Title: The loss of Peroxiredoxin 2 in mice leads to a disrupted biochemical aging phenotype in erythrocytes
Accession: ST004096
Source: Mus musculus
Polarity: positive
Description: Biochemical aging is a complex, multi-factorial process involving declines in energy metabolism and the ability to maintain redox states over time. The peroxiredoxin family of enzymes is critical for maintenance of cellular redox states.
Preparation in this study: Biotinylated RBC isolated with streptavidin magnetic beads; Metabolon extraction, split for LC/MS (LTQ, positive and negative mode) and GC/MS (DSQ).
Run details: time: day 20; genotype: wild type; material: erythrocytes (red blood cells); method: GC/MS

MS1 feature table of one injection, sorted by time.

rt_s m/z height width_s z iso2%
897 280.5 1.9e5 3 - -
897 204.4 9.6e4 5 - -
897 163.0 8.2e4 6 - -
897 190.4 1.2e5 3 - -
897 265.3 9.0e4 2 - -
897 95.7 1.5e5 3 - -
897 251.1 7.1e4 1 - -
897 194.9 6.2e4 3 - -
898 148.1 1.4e5 11 - -
898 415.1 9.9e4 4 - -
898 146.0 6.5e4 5 - -
898 81.1 6.3e4 3 - -
898 210.1 6.8e4 1 - -
898 131.1 1.3e5 4 - -
898 253.1 1.1e5 1 - -
898 356.3 7.8e4 2 - -
898 67.1 6.8e4 1 - -
899 205.4 1.5e5 3 - -
899 192.6 8.8e4 1 - -
899 398.9 6.0e4 2 - -
899 354.9 9.8e4 2 - -
899 176.3 6.7e4 2 - -
899 75.8 6.1e4 2 - -
900 177.1 1.1e5 11 - -
900 344.3 1.1e5 2 1 -
900 121.2 1.0e5 2 - -
900 95.1 9.8e4 2 - -
900 71.2 9.7e4 2 - -
900 145.2 9.1e4 2 - -
900 219.2 7.4e4 5 - -
900 143.2 7.3e4 1 - -
900 315.2 5.9e4 2 - -
900 129.1 1.6e5 2 - -
900 117.0 1.0e5 2 - -
900 161.0 8.0e4 1 - -
900 278.9 7.5e4 2 - -
900 119.3 7.4e4 2 - -
900 222.2 6.7e4 5 - -
900 339.0 6.5e4 2 - -
900 97.0 6.3e4 2 - -
900 107.1 6.2e4 2 - -
900 57.2 6.1e4 1 - -
900 133.1 2.5e5 15 - -
900 343.0 1.7e5 2 - -
900 134.1 8.9e4 5 - -
900 430.2 8.4e4 1 - -
900 327.4 7.5e4 2 1 -
901 204.7 1.3e5 2 - -
901 146.2 1.2e5 2 - -
901 179.1 7.0e4 3 - -
901 223.1 1.0e5 1 - -
901 204.0 7.5e4 2 - -
901 190.3 9.8e4 1 - -
901 265.1 1.2e5 1 - -
901 326.2 9.0e4 1 - -
902 132.7 1.8e5 3 - -
902 95.7 1.5e5 2 - -
902 203.0 7.1e4 1 - -
902 252.0 6.1e4 2 - -
902 268.2 6.2e4 4 - -
902 192.1 1.2e5 7 - -
903 191.2 2.5e5 2 - -
903 251.2 8.0e4 4 - -
903 221.2 1.9e5 6 - -
903 430.1 1.4e5 1 - -
903 194.2 7.8e4 3 - -
903 328.0 7.4e4 4 - -
903 269.2 6.8e4 2 - -
903 210.2 6.8e4 3 - -
903 220.0 6.7e4 3 - -
903 249.0 1.1e5 3 - -
903 197.1 6.2e4 2 - -
904 133.1 2.3e5 3 - -
904 326.1 8.6e4 1 - -
904 401.1 7.1e4 4 - -
904 146.7 2.2e5 1 - -
904 103.0 9.2e4 1 - -
904 179.1 6.6e4 1 - -
904 415.0 8.9e4 3 - -
904 192.8 8.4e4 1 - -
904 399.1 6.0e4 2 - -
905 205.9 1.9e5 3 - -
905 161.0 6.7e4 1 - -
905 205.1 1.1e5 3 - -
905 135.1 9.1e4 2 - -
905 429.5 6.9e4 2 - -
905 77.2 6.6e4 5 - -
905 340.1 8.1e4 4 - -
906 204.6 8.5e4 2 - -
906 190.2 7.9e4 4 - -
906 132.7 1.5e5 2 - -
906 178.1 6.0e4 2 - -
906 354.8 9.1e4 2 - -
906 219.2 6.4e4 2 - -
907 205.5 1.4e5 1 - -
907 280.0 9.3e4 3 - -
907 120.0 6.0e4 1 - -
907 401.2 6.0e4 4 - -
908 72.3 2.6e5 3 - -
908 203.2 1.0e5 4 - -
908 251.1 8.3e4 3 - -
908 295.2 1.2e5 2 - -
908 204.2 7.1e4 2 - -
908 264.3 6.7e4 2 - -
908 223.1 6.0e4 2 - -
908 205.2 2.0e5 1 - -
908 145.9 7.9e4 3 - -
909 148.3 9.2e4 3 - -
909 339.7 7.8e4 2 - -
909 71.3 6.2e4 4 - -
909 135.3 6.1e4 2 - -
909 205.9 1.8e5 2 - -
909 146.5 1.5e5 1 - -
910 78.2 8.5e4 1 - -
910 119.3 7.7e4 1 - -
910 176.2 5.9e4 2 - -
910 72.1 1.5e5 3 - -
910 135.1 1.0e5 7 - -
910 192.0 9.0e4 4 - -
910 210.2 8.3e4 3 - -
910 268.1 7.1e4 2 - -
910 145.2 6.9e4 5 - -
910 328.2 6.7e4 6 - -
910 280.4 1.6e5 2 - -
910 340.2 9.7e4 7 - -
910 431.1 7.9e4 3 - -
911 163.0 9.0e4 8 - -
911 354.9 1.2e5 4 - -
911 132.4 1.2e5 2 - -
911 165.1 6.8e4 2 - -
911 324.6 1.2e5 1 - -
911 203.9 8.8e4 1 - -
911 75.4 8.1e4 2 - -
911 356.3 6.0e4 2 - -
912 266.2 1.0e5 1 - -
912 117.0 9.6e4 2 - -
912 284.1 7.0e4 3 - -
912 203.3 9.3e4 2 - -
912 179.0 8.5e4 1 - -
912 59.1 7.7e4 8 - -
912 279.2 6.2e4 2 - -
912 279.6 7.6e4 4 - -
913 401.1 7.8e4 2 - -
913 95.0 6.9e4 3 - -
913 269.2 6.0e4 1 - -
913 265.1 1.3e5 3 - -
913 430.1 1.0e5 1 - -
913 204.7 1.0e5 2 - -
913 194.2 5.9e4 3 - -
913 95.4 8.6e4 4 - -
913 78.2 6.5e4 2 - -
914 267.0 2.4e5 2 - -
914 205.2 1.5e5 5 - -
914 251.0 1.2e5 3 - -
914 132.1 9.8e4 3 - -
914 163.1 6.9e4 6 - -
914 93.1 6.1e4 3 - -
914 189.1 6.4e4 1 - -
914 192.2 1.3e5 6 - -
915 284.2 6.8e4 2 - -
915 205.7 1.7e5 4 - -
915 269.1 6.8e4 2 - -
915 252.1 5.9e4 2 - -
915 343.1 1.5e5 6 - -
916 268.2 8.7e4 1 - -
916 117.0 7.5e4 2 - -
916 249.0 8.4e4 3 - -
916 413.1 6.6e4 1 - -
916 148.1 1.5e5 5 - -
916 205.4 1.8e5 1 - -
916 131.2 6.8e4 6 - -
917 145.6 8.5e4 3 - -
917 179.0 6.3e4 3 - -
917 146.5 1.0e5 3 - -
917 313.0 7.6e4 2 - -
917 219.2 7.1e4 1 - -
917 329.1 6.6e4 3 - -
918 71.7 7.6e4 3 - -
918 77.0 7.2e4 3 - -
918 95.4 8.4e4 1 - -
918 197.1 6.5e4 5 - -
918 220.3 5.9e4 5 - -
918 340.6 1.5e5 2 - -
918 265.1 1.3e5 13 - -
919 204.0 7.3e4 1 - -
919 177.3 6.2e4 1 - -
919 134.3 5.9e4 2 - -
919 325.1 1.9e5 2 - -
919 205.7 1.6e5 2 - -
919 248.9 8.0e4 2 - -
919 339.7 7.4e4 2 - -
919 222.2 7.6e4 2 - -
919 195.1 6.9e4 2 - -
920 190.1 9.9e4 3 - -
920 253.1 9.3e4 2 - -
920 268.2 8.2e4 1 - -
920 178.9 5.9e4 1 - -
920 354.9 1.6e5 2 - -
920 87.1 6.1e4 5 - -
920 355.9 8.0e4 2 - -
920 55.1 7.3e4 2 - -
920 401.1 6.1e4 6 - -
921 249.0 1.1e5 3 - -
921 278.7 6.4e4 4 - -
921 95.1 6.2e4 2 - -
922 429.4 1.0e5 2 - -
922 205.4 1.8e5 2 - -
922 177.2 1.1e5 3 - -
922 145.3 7.1e4 2 - -
922 340.1 6.8e4 2 - -
922 135.3 5.9e4 2 - -
923 328.2 6.8e4 2 - -
923 295.2 7.2e4 2 - -
923 149.1 9.8e4 6 - -
923 268.1 6.8e4 3 - -
923 253.1 6.8e4 3 - -
924 210.1 6.7e4 2 - -
924 204.0 6.0e4 2 - -
924 221.6 6.0e4 2 - -
924 190.5 1.4e5 1 - -
924 266.4 7.1e4 2 - -
924 205.8 1.6e5 2 - -
924 430.2 1.1e5 3 - -
924 145.3 8.1e4 2 - -
925 177.0 1.1e5 1 - -
925 325.3 1.1e5 1 - -
925 356.1 9.3e4 1 - -
925 179.2 6.5e4 1 - -
925 132.3 9.9e4 2 - -
925 59.2 9.8e4 1 - -
925 204.6 9.7e4 5 - -
925 338.7 6.3e4 4 - -
926 415.2 9.0e4 2 - -
926 328.4 6.5e4 2 - -
926 72.3 2.1e5 3 - -
926 339.3 6.3e4 4 - -
926 269.1 6.3e4 1 - -
926 325.0 1.9e5 3 - -
926 146.4 1.6e5 2 - -
926 196.9 8.9e4 2 - -
926 265.9 8.0e4 2 - -
926 343.9 5.9e4 1 - -
926 96.9 7.8e4 5 - -
926 55.2 7.1e4 1 - -
926 165.0 6.6e4 4 - -
927 77.1 1.0e5 1 - -
927 431.2 6.2e4 3 1 -
927 205.1 1.7e5 3 - -
927 204.1 1.2e5 2 - -
927 145.2 6.4e4 4 - -
927 203.2 6.3e4 1 - -
927 190.4 9.8e4 2 - -
927 164.6 6.0e4 2 - -
928 135.1 1.3e5 2 - -
928 145.9 8.1e4 3 - -
928 119.0 7.6e4 13 - -
929 220.8 1.2e5 4 - -
929 251.1 9.8e4 3 - -
929 221.8 7.7e4 1 - -
929 205.1 1.7e5 3 - -
929 149.1 1.0e5 5 - -
929 103.0 9.8e4 1 - -
929 146.6 2.2e5 1 - -
929 204.2 7.9e4 8 - -
930 95.6 1.5e5 2 - -
930 354.5 7.3e4 2 - -
930 339.3 6.2e4 3 - -
930 279.0 7.1e4 4 - -
930 195.1 6.5e4 2 - -
930 343.1 1.3e5 11 - -
930 429.3 1.1e5 3 - -
930 163.0 7.5e4 7 - -
931 279.4 6.0e4 1 - -
931 280.3 1.1e5 2 - -
931 326.1 9.1e4 1 - -
931 96.9 7.4e4 1 - -
931 95.2 7.2e4 2 - -
931 295.2 6.7e4 3 - -
931 203.1 6.7e4 1 - -
932 148.1 1.3e5 6 - -
932 131.1 8.3e4 4 - -
932 194.0 7.9e4 3 - -
932 179.1 7.6e4 2 - -
932 71.2 5.9e4 2 - -
932 237.1 6.3e4 1 - -
932 327.1 1.6e5 2 - -
932 209.9 6.1e4 2 - -
933 72.4 2.0e5 4 - -
933 192.1 1.1e5 9 - -
933 266.1 9.4e4 5 - -
933 401.0 9.9e4 2 - -
933 146.0 9.6e4 2 - -
933 97.0 8.2e4 2 - -
933 253.1 6.7e4 6 - -
933 431.2 6.3e4 2 - -
934 326.8 1.0e5 3 - -
934 190.2 8.7e4 4 - -
935 146.4 1.4e5 5 - -
935 264.5 7.4e4 1 - -
935 427.7 6.0e4 2 - -
935 205.5 2.0e5 3 - -
935 191.6 9.9e4 3 - -
935 251.1 8.1e4 1 - -
935 356.0 6.9e4 2 - -
935 78.1 6.0e4 2 - -
935 325.0 2.6e5 1 - -
935 223.1 7.5e4 2 - -
935 340.3 1.4e5 2 - -
935 324.5 1.4e5 2 - -
936 220.6 7.6e4 2 - -
936 197.3 8.4e4 1 - -
936 339.3 8.0e4 1 - -
936 203.6 7.2e4 2 - -
936 219.0 6.0e4 2 - -
937 326.3 9.9e4 2 - -
937 280.1 9.7e4 2 - -
937 401.1 8.1e4 2 - -
937 356.1 6.9e4 4 - -
937 134.2 6.1e4 4 - -
937 278.8 6.7e4 2 - -
937 339.8 6.1e4 2 - -
938 95.3 8.8e4 1 - -
938 326.0 8.5e4 1 - -
938 116.9 7.7e4 3 - -
938 93.0 7.1e4 1 - -
938 96.7 7.6e4 3 - -
938 88.9 6.1e4 1 - -
939 146.3 1.3e5 2 - -
939 72.2 1.2e5 2 - -
939 179.3 6.5e4 2 - -
939 340.6 1.5e5 1 - -
939 428.8 1.6e5 2 - -
940 77.0 8.2e4 5 - -
940 220.6 7.6e4 1 - -
940 431.2 1.0e5 2 - -
940 328.0 8.8e4 2 - -
940 78.1 6.8e4 1 - -
941 145.8 7.3e4 2 - -
941 249.0 9.7e4 2 - -
941 76.8 6.3e4 3 - -
941 222.2 7.8e4 1 - -
942 429.1 1.7e5 3 - -
942 148.1 1.2e5 10 - -
942 203.2 9.2e4 2 - -
942 131.3 6.4e4 2 - -
942 114.9 6.2e4 1 - -
942 192.7 1.3e5 1 - -
942 119.1 8.3e4 3 - -
942 97.0 7.8e4 1 - -
942 415.0 9.2e4 1 - -
942 356.1 7.9e4 3 - -
942 162.9 6.3e4 5 - -
942 72.4 2.6e5 2 - -
943 249.0 1.0e5 2 - -
943 401.2 7.3e4 2 - -
943 279.6 7.9e4 2 - -
943 280.1 1.6e5 3 - -
943 192.2 1.1e5 2 - -
943 95.2 7.6e4 4 - -
944 415.3 7.6e4 1 - -
944 134.1 6.7e4 2 - -
944 55.1 6.3e4 2 - -
944 204.5 9.5e4 3 - -
944 163.1 7.0e4 1 - -
944 269.1 5.9e4 2 - -
944 326.1 7.5e4 2 - -
945 146.2 9.4e4 2 - -
945 279.1 7.2e4 2 - -
945 223.1 6.4e4 2 - -
945 284.2 6.0e4 2 - -
945 204.2 9.3e4 1 - -
945 190.3 9.6e4 6 - -
945 96.9 7.0e4 3 - -
945 325.0 1.8e5 7 - -
945 430.2 8.1e4 1 - -
946 194.1 8.9e4 3 - -
946 220.2 7.3e4 2 - -
946 266.4 7.2e4 1 - -
946 323.8 6.9e4 3 - -
946 71.8 6.5e4 2 - -
946 355.1 2.2e5 5 1 -
946 95.4 8.0e4 1 - -
946 401.0 1.2e5 1 - -
946 179.1 7.1e4 2 - -
946 356.0 6.5e4 3 - -
946 339.6 6.3e4 1 - -
946 146.1 8.5e4 3 - -
946 295.1 7.3e4 2 - -
946 239.2 6.4e4 2 - -
947 134.5 7.9e4 3 - -
947 161.2 7.1e4 2 - -
947 250.8 6.3e4 2 - -
947 176.9 9.7e4 4 - -
948 428.8 9.1e4 1 - -
948 283.1 2.0e5 2 1 -
948 205.3 1.6e5 3 - -
948 415.1 1.1e5 4 - -
948 253.1 6.4e4 1 - -
948 429.2 2.0e5 2 - -
949 357.4 7.2e4 2 - -
